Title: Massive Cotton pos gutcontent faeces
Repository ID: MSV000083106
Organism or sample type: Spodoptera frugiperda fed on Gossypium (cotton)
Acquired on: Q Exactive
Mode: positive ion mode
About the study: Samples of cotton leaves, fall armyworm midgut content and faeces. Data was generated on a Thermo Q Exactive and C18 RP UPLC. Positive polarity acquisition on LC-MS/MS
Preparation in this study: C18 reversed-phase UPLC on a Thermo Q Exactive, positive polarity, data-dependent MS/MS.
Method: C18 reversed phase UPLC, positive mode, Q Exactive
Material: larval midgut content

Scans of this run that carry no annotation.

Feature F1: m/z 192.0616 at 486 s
82.0144	6
86.9932	4
100.0248	8
110.0090	28
113.9640	4
123.9644	6
128.0195	100
146.0298	11
148.9771	3
151.0239	3
151.0353	10
168.9399	5
169.0345	11

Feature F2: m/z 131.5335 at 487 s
78.9996	16
79.0184	4
88.0048	100
97.0100	12
99.0038	4
111.0203	4
115.9644	9
122.0195	7

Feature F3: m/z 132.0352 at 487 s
78.9995	10
79.9973	11
80.9932	3
88.0048	100
89.0025	64
97.0101	15
98.0077	9
99.0037	9
100.0144	7
111.0205	4
112.0181	5
115.9645	13
117.9596	8
122.0195	17

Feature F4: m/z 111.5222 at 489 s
78.9996	19
79.9973	11
88.0048	100
89.0025	58
97.0101	13
98.0078	7

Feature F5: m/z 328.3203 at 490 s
74.9573	6
217.9712	12
245.8805	8
245.8939	15
250.9126	5
263.8646	8
263.9047	100
281.9157	18
286.9208	20

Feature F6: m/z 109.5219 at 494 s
77.9994	100
87.0046	93

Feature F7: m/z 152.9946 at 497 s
70.9424	9
79.9972	19
88.0048	16
89.0025	100
98.0077	13
100.0143	14
102.0223	8
111.9687	23
112.0067	9
112.0183	30
117.9598	10
130.0171	25
135.9702	8
140.9756	12

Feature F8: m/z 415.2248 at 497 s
59.0612	11
63.9920	5
93.0702	7
137.9822	6
165.9531	8
183.8805	6
192.0429	6
216.8627	12
235.1698	7
393.4741	7
415.2259	100

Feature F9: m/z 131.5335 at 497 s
78.9995	19
79.0185	5
88.0048	100
97.0100	16
99.0038	3
111.0206	6
115.9643	15
116.9722	5
122.0196	11

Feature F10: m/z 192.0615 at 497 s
68.9827	3
82.0142	6
86.9930	3
96.9955	4
100.0249	6
110.0089	30
123.9645	7
128.0194	100
146.0297	9
151.0239	4
151.0351	11
168.9398	4
169.0345	9
169.0520	3

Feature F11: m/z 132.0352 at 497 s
78.9995	12
79.9973	7
88.0048	100
89.0025	83
97.0100	16
98.0076	12
99.0038	8
100.0146	4
111.0206	6
112.0181	3
115.9644	17
116.9721	4
117.9599	8
122.0194	17

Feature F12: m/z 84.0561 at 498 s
56.0502	33
84.0562	100
